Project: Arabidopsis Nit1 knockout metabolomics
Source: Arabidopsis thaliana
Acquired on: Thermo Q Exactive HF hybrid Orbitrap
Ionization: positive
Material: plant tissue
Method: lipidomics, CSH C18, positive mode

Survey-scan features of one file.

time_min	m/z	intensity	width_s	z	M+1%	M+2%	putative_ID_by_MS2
3.88	585.452	4.2e8	3	1	43	9	C37H61O5+
3.88	335.258	4.0e7	3	1	25	1	C21H35O3+
3.88	307.227	3.0e7	3	1	21	-	C19H31O3+
3.91	551.425	2.7e7	3	1	48	10
3.92	778.539	2.3e9	3	1	50	13	C44H76NO8P [M+H]+
3.92	194.631	2.4e7	3	2	12	-
3.92	194.637	1.7e7	3	2	12	-
3.92	194.882	1.2e7	3	-	-	-
3.92	194.888	8.0e6	3	-	-	-
3.92	779.626	7.1e6	3	-	-	-
3.94	954.616	7.2e8	3	1	58	19
3.94	613.483	7.9e7	3	1	41	11	C39H65O5+
3.94	238.649	7.5e6	3	2	18	-
3.96	959.571	1.7e7	3	1	55	17
3.97	130.159	9.3e6	2	-	-	-	C8H20N+
3.97	834.541	1.7e8	2	1	50	17
3.97	149.024	1.5e7	4	-	-	-	C8H5O3+
3.97	934.641	5.4e6	2	1	69	20
3.99	740.524	1.6e7	3	1	49	14	C41H74NO8P [M+H]+
3.99	397.383	1.2e7	3	1	35	6
3.99	594.473	1.2e7	3	1	40	-
4.00	760.513	4.0e8	3	1	45	12
4.00	571.473	2.8e8	3	1	42	-	C37H63O4+
4.00	743.487	1.0e8	3	1	46	12
4.00	788.546	7.1e6	4	1	49	87
4.01	424.794	5.8e6	2	2	50	-
4.02	573.487	9.3e7	3	1	38	9
4.02	850.545	7.0e7	2	1	47	15	PI 34:3, C43H77O13P [M+NH4]+
4.02	833.519	3.3e7	2	-	-	-
4.02	818.555	1.4e7	2	1	52	-
4.02	848.581	8.2e6	3	1	49	20	C48H82NO9P [M+H]+
4.02	736.493	1.1e8	2	1	46	12	PE 36:6, C41H70NO8P [M+H]+
4.02	766.539	3.3e7	3	1	49	12
4.02	366.373	8.7e6	2	1	31	4	C24H48NO+
4.04	784.550	1.0e7	3	1	45	11	C43H79NO9P+
4.05	728.524	5.0e7	2	1	44	11	C40H75NO8P+
4.06	904.601	5.4e6	2	1	48	16
4.07	783.503	7.9e6	2	1	49	14
4.07	909.556	5.9e6	2	1	53	18
4.08	149.024	1.9e7	13	1	9	-	C8H5O3+
4.08	758.498	1.4e7	3	1	46	-
4.08	186.058	1.0e7	12	1	7	5
4.08	391.285	6.6e6	17	-	-	-
4.11	740.532	2.4e7	3	1	47	13	C41H75NO8P+
4.11	745.488	2.0e7	3	1	44	12
4.12	130.159	1.3e7	18	-	-	-	C8H20N+
4.14	728.524	6.9e7	3	1	44	12	C40H75NO8P+
4.14	279.159	2.8e7	16	1	18	-
4.14	935.571	8.7e6	3	1	53	19
4.14	712.493	6.9e6	13	1	43	-	PE 34:4, C39H70NO8P [M+H]+
4.16	754.539	1.9e8	3	1	46	12
4.16	762.529	5.6e7	3	1	46	16	PG 34:3, C40H73O10P [M+NH4]+
4.16	930.616	2.0e7	3	1	55	20
4.16	745.503	1.4e7	3	1	42	12	C40H73O10P [M+H]+
4.17	573.488	4.2e7	3	1	41	9
4.19	794.579	6.8e6	3	1	55	15
4.19	771.502	3.7e7	3	1	50	14
4.19	335.258	6.4e6	3	1	25	-	C21H35O3+
4.19	309.243	5.2e6	3	1	20	-	C19H33O3+
4.20	766.548	4.9e8	3	1	48	14
4.20	587.468	6.3e7	3	1	41	9
4.20	569.457	5.3e6	3	1	42	-	C37H61O4+
4.21	732.563	4.6e7	3	1	45	11	C40H77NO10 [M+H]+
4.21	570.510	9.4e6	2	1	33	7	C34H68NO5+
4.23	802.535	7.5e6	3	1	55	-	C44H78NNaO8P+
4.23	780.555	2.7e9	3	1	49	13	C44H78NO8P [M+H]+
4.23	195.135	2.8e7	3	2	13	-
4.23	195.141	1.9e7	3	2	12	-
4.23	195.386	1.4e7	3	-	-	-
4.23	195.392	9.0e6	3	-	-	-
4.24	474.416	1.4e7	3	1	30	-	DG 24:0, C27H52O5 [M+NH4]+
4.26	956.631	2.2e8	2	1	56	19
4.26	616.501	1.0e7	2	1	28	-
4.26	961.589	6.0e6	2	-	-	-
4.28	797.518	1.8e7	5	1	51	16
4.28	429.373	5.7e6	2	1	33	-
4.28	836.556	4.2e7	4	1	46	16
4.29	792.563	1.9e9	4	1	50	14
4.29	613.483	2.6e8	4	1	44	10	C39H64O5 [M+H]+
4.29	198.137	1.9e7	4	2	15	-
4.29	198.388	9.5e6	4	-	-	-
4.30	335.258	3.8e7	3	1	20	2	C21H35O3+
4.30	198.143	1.4e7	4	2	14	-
4.30	595.472	1.3e7	3	1	41	-	C39H63O4+
4.30	775.537	7.9e6	4	1	48	19
4.30	198.394	6.6e6	3	-	-	-
4.32	762.529	2.0e8	3	1	45	12	PG 34:3, C40H73O10P [M+NH4]+
4.32	573.488	1.8e8	2	1	39	-
4.32	745.503	5.4e7	3	1	44	14	C40H74O10P+
4.32	742.539	4.9e7	3	1	44	12	C41H76NO8P [M+H]+
4.32	850.597	8.1e6	2	1	50	15
4.32	820.596	7.8e6	4	1	57	15
4.35	575.504	9.6e7	3	1	40	8	C37H67O4+
4.35	852.561	7.3e7	3	1	49	16	PI 34:2, C43H79O13P [M+NH4]+
4.35	806.570	4.5e7	2	1	51	13	C46H81NO8P+
4.35	835.534	3.7e7	3	1	46	13	C43H79O13P [M+H]+
4.38	738.508	3.1e8	3	1	46	12	PE 36:5, C41H72NO8P [M+H]+
4.38	768.555	3.7e7	4	1	47	12
4.38	982.647	2.6e7	2	1	55	20
4.38	754.540	2.9e7	3	1	48	12	C42H76NO10+
4.38	816.517	5.6e6	2	1	58	18
4.40	987.603	8.1e6	3	1	61	21
4.40	730.540	4.3e7	3	1	43	12	C40H77NO8P+
4.43	130.159	1.4e7	14	-	-	-	C8H20N+
4.43	760.514	1.2e7	4	1	47	-	PS 34:2, C40H74NO10P [M+H]+
4.44	808.550	6.3e6	3	1	48	13
4.44	404.778	6.1e6	3	2	54	-
4.45	747.503	1.0e7	3	1	50	13
4.46	279.159	3.3e7	15	1	17	2
4.46	149.024	2.3e7	13	1	8	1	C8H5O3+
4.46	742.548	1.3e7	3	1	48	12
4.46	186.058	1.1e7	13	-	-	-
4.46	391.285	6.6e6	15	1	27	-
4.46	205.086	6.3e6	14	1	12	-	C12H13O3+
4.48	862.572	7.2e6	3	1	49	17
4.48	714.508	6.0e6	6	1	43	11	C39H73NO8P+
4.48	794.571	1.0e7	4	1	47	13	C45H80NO8P [M+H]+
4.50	846.587	9.6e6	3	1	55	58
4.50	602.479	6.5e6	3	1	41	10	DG 34:6, C37H60O5 [M+NH4]+
4.50	764.545	4.9e7	3	1	46	13	PG 34:2, C40H75O10P [M+NH4]+
4.50	747.519	1.3e7	3	1	44	12	C40H75O10P [M+H]+
4.51	575.504	4.4e7	3	1	41	9	C37H67O4+
4.53	149.024	1.7e7	2	-	-	-	C8H5O3+
4.54	773.518	1.7e7	2	1	53	14
4.55	742.548	2.2e7	3	1	45	11
4.55	778.537	8.5e6	2	1	44	-	C42H78NO8P [M+Na]+
4.56	768.562	1.3e8	3	1	50	13
4.56	589.483	1.4e7	3	1	41	-	C37H65O5+
4.57	756.555	2.1e9	4	1	47	12	C42H78NO8P [M+H]+
4.57	189.135	2.3e7	4	-	-	-
4.57	189.386	1.0e7	4	-	-	-
4.57	189.391	6.4e6	4	-	-	-
4.57	189.141	1.4e7	4	2	11	-
4.60	932.632	2.8e8	3	1	55	17
4.60	591.499	2.9e7	3	1	37	9
4.60	313.274	6.4e6	3	-	-	-	C19H37O3+
4.60	195.895	5.5e6	4	-	-	-
4.60	184.074	5.2e6	4	-	-	-	C5H15NO4P [M]+
4.61	782.571	1.7e9	4	1	49	14
4.61	195.639	1.7e7	4	2	14	-
4.61	195.645	1.1e7	4	-	-	-
4.61	195.890	8.6e6	4	-	-	-
4.62	812.556	1.9e7	3	1	52	19	SQDG 32:0, C41H78O12S [M+NH4]+
4.64	958.647	6.1e7	2	1	58	20
4.64	826.595	7.3e6	2	1	56	-
4.64	570.510	5.2e6	2	1	30	-
4.66	794.579	5.8e8	3	1	51	15
4.66	615.499	7.3e7	3	1	42	14	C39H67O5+
4.66	335.258	1.0e7	3	-	-	-
4.66	337.274	7.5e6	3	1	29	-
4.66	198.641	6.0e6	3	-	-	-
4.66	597.488	5.2e6	3	1	49	-
4.67	549.488	1.3e8	4	1	38	8	C35H65O4+
4.67	738.529	8.6e7	4	1	42	10	PG 32:1, C38H73O10P [M+NH4]+
4.67	721.503	2.8e7	4	1	41	12	C38H73O10P [M+H]+
4.67	822.611	6.8e6	4	1	59	15
4.68	799.533	1.7e7	4	1	51	13
4.68	149.024	1.7e7	4	-	-	-	C8H5O3+
4.69	716.568	9.3e7	3	1	47	12	C40H78NO9+
4.69	744.555	8.5e7	3	1	46	12	C41H78NO8P [M+H]+
4.69	554.515	1.3e7	3	1	36	-	C34H68NO4+
4.69	838.572	1.0e7	2	1	42	18
4.69	718.539	6.9e6	2	1	42	10
4.71	698.500	1.6e7	3	1	48	12	C42H68NO7+
4.73	714.508	4.8e8	2	1	44	11	PE 34:3, C39H72NO8P [M+H]+
4.73	764.544	5.6e7	3	1	45	13	PG 34:2, C40H75O10P [M+NH4]+
4.73	808.586	5.4e7	2	1	50	15
4.73	575.504	5.0e7	3	1	41	9
4.73	747.518	1.5e7	3	1	45	12	C40H76O10P+
4.73	728.523	7.0e6	3	1	46	12	C40H75NO8P+
4.74	740.524	2.7e8	4	1	46	12	PE 36:4, C41H74NO8P [M+H]+
4.78	770.570	2.1e7	4	1	49	12	C43H80NO8P [M+H]+
4.78	820.595	1.7e7	3	1	50	15
4.78	784.549	1.6e7	3	1	46	11	C43H79NO9P+
4.78	392.778	9.3e6	3	2	51	-
4.78	399.363	9.2e6	3	1	31	6
4.79	825.550	7.7e6	3	1	52	16
4.82	787.534	6.0e6	3	1	46	15
4.83	702.508	7.7e6	3	1	41	11	PE 33:2, C38H72NO8P [M+H]+
4.83	700.574	5.6e6	3	1	45	11
4.83	149.024	2.2e7	11	1	8	-	C8H5O3+
4.83	186.058	1.1e7	12	-	-	-
4.83	280.163	6.0e6	20	-	-	-
4.84	130.159	1.4e7	19	-	-	-	C8H20N+
4.84	205.086	5.8e6	19	-	-	-	C12H13O3+
4.87	770.571	9.5e7	3	1	48	12	C43H80NO8P [M+H]+
4.87	551.504	2.4e7	3	1	38	8	C35H67O4+
4.87	740.547	1.6e7	3	1	42	11	C38H79NO10P+
4.87	723.519	5.3e6	3	-	-	-	C38H75O10P [M+H]+
4.88	850.597	6.3e6	4	1	56	16
4.89	732.555	5.4e7	6	1	45	11
4.89	951.602	5.6e6	3	1	58	20
4.90	603.535	5.5e6	3	1	40	8	C39H71O4+
4.91	279.159	3.4e7	19	-	-	-
4.91	796.586	2.7e7	4	1	49	12	C45H83NO8P+
4.91	149.024	2.2e7	4	-	-	-	C8H5O3+
4.91	391.285	7.4e6	19	-	-	-
4.92	771.516	6.0e6	3	1	44	12
4.93	577.520	4.0e7	3	1	43	9	C37H69O4+
4.93	766.560	3.4e7	3	1	44	12	PG 34:1, C40H77O10P [M+NH4]+
4.93	749.535	8.6e6	3	1	45	11	C40H77O10P [M+H]+
4.95	780.552	1.1e7	6	1	46	-	C42H80NO8P [M+Na]+
4.98	758.571	2.5e9	3	1	47	13	C42H81NO8P+
4.98	189.639	2.6e7	3	2	12	-
4.98	189.645	1.7e7	3	2	11	-
4.98	189.890	1.2e7	3	-	-	-
4.98	189.895	7.7e6	3	-	-	-
4.98	934.647	1.0e8	4	1	60	18
4.98	313.274	9.3e6	6	1	21	-	C19H37O3+
4.98	717.591	8.9e6	4	1	42	-
4.98	337.274	6.5e6	4	1	29	-	C21H37O3+
5.00	630.510	1.3e7	4	1	50	10	DG 36:6, C39H64O5 [M+NH4]+
5.01	939.603	8.9e6	2	1	52	16
5.01	788.545	7.4e6	4	1	55	15	PS 36:2, C42H78NO10P [M+H]+
5.02	130.159	1.3e7	2	-	-	-	C8H20N+
5.03	728.524	8.0e6	3	1	56	11
5.03	784.586	5.9e8	4	1	50	14
5.03	775.534	3.3e7	4	1	48	14
5.03	806.568	6.6e6	4	1	47	-
5.03	196.143	6.4e6	4	2	14	-
5.04	770.579	2.3e8	4	1	49	13
5.04	874.618	1.4e7	3	1	51	15
5.05	591.499	3.1e7	3	1	43	11
5.05	690.508	6.2e6	7	1	48	10
5.05	335.258	6.1e6	3	1	22	-
5.05	413.378	3.8e7	3	1	29	5
5.07	149.024	1.9e7	2	-	-	-	C8H5O3+
5.07	796.594	1.3e8	4	1	52	15
5.07	617.515	1.4e7	4	1	41	10	C39H69O5+
5.09	801.550	4.2e7	3	1	49	15
5.11	149.024	2.0e7	4	-	-	-	C8H5O3+
5.12	810.602	2.7e7	3	1	54	14	C46H84NO8P [M+H]+
5.14	716.524	6.0e8	3	1	42	11	PE 34:2, C39H74NO8P [M+H]+
5.14	746.570	1.1e7	4	1	42	11
5.14	179.128	6.2e6	3	-	-	-
5.14	730.539	5.7e6	3	1	41	-	C40H77NO8P+
5.15	732.554	7.4e6	3	1	47	9
5.16	786.592	9.8e7	3	-	-	-
5.16	196.143	7.8e6	3	2	13	-
5.16	923.518	5.5e6	3	1	61	-
5.18	784.587	7.3e8	3	1	49	-
5.18	787.595	1.8e7	3	1	16	-
5.18	806.568	5.4e6	3	1	61	9
5.19	742.539	6.2e7	3	1	44	13	PE 36:3, C41H76NO8P [M+H]+
5.19	960.663	5.2e7	3	1	57	20
5.19	814.560	6.1e6	3	1	53	14
5.19	619.530	5.6e6	3	1	43	11	C39H70O5 [M+H]+
5.20	445.368	7.5e6	3	1	31	6	C29H49O3+
5.21	149.024	2.0e7	5	-	-	-	C8H5O3+
5.21	965.618	1.6e7	3	1	55	17
5.22	919.559	7.1e6	3	1	63	22
5.22	430.381	2.0e7	4	1	33	7
5.22	577.520	1.0e7	5	-	-	-	C37H69O4+
5.22	766.560	8.3e6	5	1	44	-	PG 34:1, C40H77O10P [M+NH4]+
5.24	429.373	8.3e6	4	-	-	-
5.28	907.524	2.1e8	6	1	74	41
5.29	772.586	4.4e7	3	1	47	13	C43H82NO8P [M+H]+
5.29	929.505	8.5e6	3	1	74	41
5.30	397.383	1.4e7	2	1	30	5
5.30	768.555	1.3e7	3	1	51	18
5.30	392.778	5.7e6	4	2	51	-
5.30	716.524	5.3e6	3	1	43	13	PE 34:2, C39H74NO8P [M+H]+
5.31	742.540	2.1e8	3	1	45	11	PE 36:3, C41H76NO8P [M+H]+
5.31	149.024	2.5e7	10	-	-	-	C8H5O3+
5.31	798.602	2.5e7	3	1	51	14	C45H85NO8P+
5.31	784.550	1.2e7	3	1	54	12
5.31	812.618	1.0e7	2	1	50	22	C46H87NO8P+
5.31	680.599	8.2e6	6	1	52	15	C45H78NO3+
5.31	391.285	8.0e6	69	-	-	-
5.32	764.521	8.1e6	3	1	47	-	C41H76NO8P [M+Na]+
5.34	784.591	6.4e6	4	1	48	-
5.34	789.550	5.8e6	3	1	48	16
5.36	734.571	2.2e7	4	1	46	12
5.38	915.603	2.4e7	3	1	53	16
5.38	910.648	1.9e7	3	1	53	17
5.38	611.556	1.0e7	5	1	51	11
5.40	637.481	9.0e6	3	1	42	9	C39H66O5 [M+Na]+
5.42	632.526	6.9e7	3	1	44	10	DG 36:5, C39H66O5 [M+NH4]+
5.42	629.567	5.6e6	4	1	53	13
5.43	784.548	8.1e6	2	1	45	11	C43H79NO9P+
5.43	782.568	7.5e6	3	1	53	-
5.43	760.587	4.1e8	3	1	48	13	C42H82NO8P [M+H]+
5.43	579.536	3.0e7	3	1	41	8	C37H71O4+
5.43	768.576	2.1e7	3	1	42	11	PG 34:0, C40H79O10P [M+NH4]+
5.43	941.619	6.7e6	6	-	-	-
5.43	751.550	6.4e6	3	1	49	-
5.43	730.539	5.7e6	3	1	52	14	PE 35:2, C40H76NO8P [M+H]+
5.45	772.594	9.3e7	3	1	47	13
5.45	936.663	2.3e7	4	1	57	19
5.46	313.274	6.8e6	4	1	22	-	C19H37O3+
5.48	777.550	2.9e7	4	1	48	12
5.53	803.566	9.6e6	3	1	50	13
5.53	798.610	7.5e6	4	1	56	-
5.54	907.524	2.4e7	4	1	73	40
5.55	149.024	2.7e7	22	-	-	-	C8H5O3+
5.55	494.567	8.5e6	3	1	38	7	C34H72N+
5.58	808.584	2.4e7	4	1	46	12
5.59	786.603	5.2e8	3	1	49	14	C44H85NO8P+
5.59	196.647	5.5e6	3	2	13	-
5.60	962.679	6.3e6	3	1	63	22
5.60	816.576	5.8e6	4	1	53	14	PS 38:2, C44H82NO10P [M+H]+
5.61	718.539	1.1e7	4	1	46	12	PE 34:1, C39H76NO8P [M+H]+
5.63	812.618	1.6e7	3	1	53	16	PC 38:3, C46H86NO8P [M+H]+
5.63	967.635	7.5e6	3	1	61	19
5.66	803.566	1.5e7	4	1	51	14
5.66	798.610	8.8e6	4	1	47	15
5.67	800.656	6.6e6	5	1	55	19
5.74	749.624	2.0e7	4	1	57	17	C53H81O2+
5.74	789.617	8.6e6	4	1	58	14
5.75	784.662	3.9e7	3	1	58	17
5.76	744.555	5.5e7	4	1	48	11
5.76	774.602	7.3e6	3	1	52	13
5.76	766.537	6.0e6	4	1	47	14
5.78	812.618	1.1e7	3	1	52	-	C46H87NO8P+
5.81	149.024	2.3e7	4	-	-	-	C8H5O3+
5.85	613.481	5.1e7	3	1	42	10
5.85	591.499	7.5e6	3	1	37	9
5.85	749.624	6.9e6	3	1	55	18
5.86	608.526	1.5e8	3	1	41	9
5.86	784.661	9.9e6	3	1	57	19
5.86	636.557	6.4e6	3	1	44	11
5.86	634.541	2.5e7	3	1	45	-
5.86	639.497	8.6e6	3	1	41	10
5.90	663.455	1.2e8	4	1	47	11
5.90	680.481	5.5e7	4	1	48	13
5.90	552.536	1.5e7	4	1	36	8	Cer 35:1;O2, C35H69NO3 [M+H]+
5.90	534.525	5.1e6	3	-	-	-	C35H68NO2+
5.91	750.559	3.4e7	4	1	55	14
5.91	708.514	1.5e7	3	1	52	12
5.91	764.575	1.4e7	4	1	47	15
5.91	685.437	8.7e6	3	1	49	13
5.93	149.024	2.1e7	2	-	-	-	C8H5O3+
5.96	779.566	3.9e7	4	1	48	13
5.96	774.610	3.0e7	3	1	50	14
6.01	749.624	1.0e7	4	1	55	16	C53H81O2+
6.04	943.634	7.5e6	4	-	-	-
6.04	550.629	8.5e6	4	1	42	9
6.05	186.058	1.3e7	58	-	-	-
6.06	149.024	2.2e7	9	-	-	-	C8H5O3+
6.07	784.661	1.8e7	4	1	59	19
6.07	130.159	1.7e7	62	-	-	-	C8H20N+
6.08	788.618	4.5e7	3	1	53	15	C44H87NO8P+
6.08	842.673	3.3e7	6	1	54	16
6.08	816.657	2.1e7	5	1	50	16
6.09	838.639	8.3e6	5	1	52	14
6.10	864.655	1.3e7	6	1	56	16
6.10	805.581	6.8e6	3	1	52	16
6.12	149.024	2.9e7	5	-	-	-	C8H5O3+
6.12	680.621	6.4e6	5	-	-	-	C42H82NO5+
6.13	885.554	3.9e7	3	1	63	22
6.15	748.661	8.6e6	8	1	61	-	C50H86NO3+
6.19	893.544	5.3e8	5	1	73	40
6.19	892.537	5.4e7	4	-	-	-
6.19	130.159	9.2e6	4	-	-	-	C8H20N+
6.19	223.382	5.6e6	5	2	38	-
6.22	768.579	9.4e6	4	1	60	15
6.27	679.619	4.5e7	4	1	56	15
6.27	749.624	7.2e6	3	1	57	16	C53H81O2+
6.28	697.630	2.7e7	4	1	53	15
6.28	732.667	1.7e7	3	1	59	18	C50H86NO2+
6.29	885.554	6.1e6	4	1	69	21
6.30	784.662	1.4e7	6	-	-	-
6.32	610.542	9.7e7	3	1	43	10
6.32	785.665	8.0e6	6	-	-	-
6.34	615.497	3.3e7	3	1	43	8
6.34	737.622	1.3e7	7	1	55	15
6.38	149.024	2.4e7	12	-	-	-	C8H5O3+
6.42	772.587	7.2e6	3	1	52	14
6.43	149.024	2.4e7	3	-	-	-	C8H5O3+
6.43	748.661	5.6e6	4	1	61	15	C50H86NO3+
6.44	870.623	6.1e6	5	1	53	14	PS 42:3, C48H88NO10P [M+H]+
6.44	545.509	5.2e6	4	1	43	8
6.47	893.544	6.2e7	4	1	73	40
6.47	580.546	1.8e7	5	1	45	11
6.52	636.557	1.0e7	3	1	44	10	DG 36:3, C39H70O5 [M+NH4]+
6.53	149.024	2.7e7	6	-	-	-	C8H5O3+
6.53	641.513	5.7e6	3	1	41	10
6.56	569.436	5.2e6	7	1	41	7
6.56	679.619	1.2e7	4	1	68	23
6.56	737.622	6.1e6	4	1	57	19
6.59	149.024	2.6e7	13	-	-	-	C8H5O3+
6.62	545.509	1.3e7	3	1	48	9
6.67	789.617	2.7e7	4	1	54	17
6.68	749.625	5.5e7	4	1	59	18	C53H81O2+
6.70	784.662	6.4e7	4	1	60	18
6.70	679.619	9.9e6	4	1	51	-
6.70	767.633	5.8e6	4	1	61	20
6.71	870.704	5.1e6	5	-	-	-
6.73	548.505	6.2e7	4	1	39	8	C35H66NO3+
6.75	844.689	3.1e7	4	1	57	16	C48H93NO10 [M+H]+
6.75	682.636	5.3e6	4	1	45	11	C42H84NO5+
6.75	866.671	1.4e7	6	1	56	18	C48H93NO10 [M+Na]+
6.80	149.024	2.8e7	3	-	-	-	C8H5O3+
6.85	149.024	2.9e7	7	-	-	-	C8H5O3+
6.85	872.638	9.0e6	5	1	53	-
6.85	553.441	6.4e6	4	1	43	9
6.85	748.662	5.4e6	3	1	58	18	C50H86NO3+
6.89	732.667	6.6e6	3	1	56	16	C50H86NO2+
6.94	149.024	2.5e7	3	-	-	-	C8H5O3+
7.00	638.573	7.6e6	4	1	40	11	DG 36:2, C39H72O5 [M+NH4]+
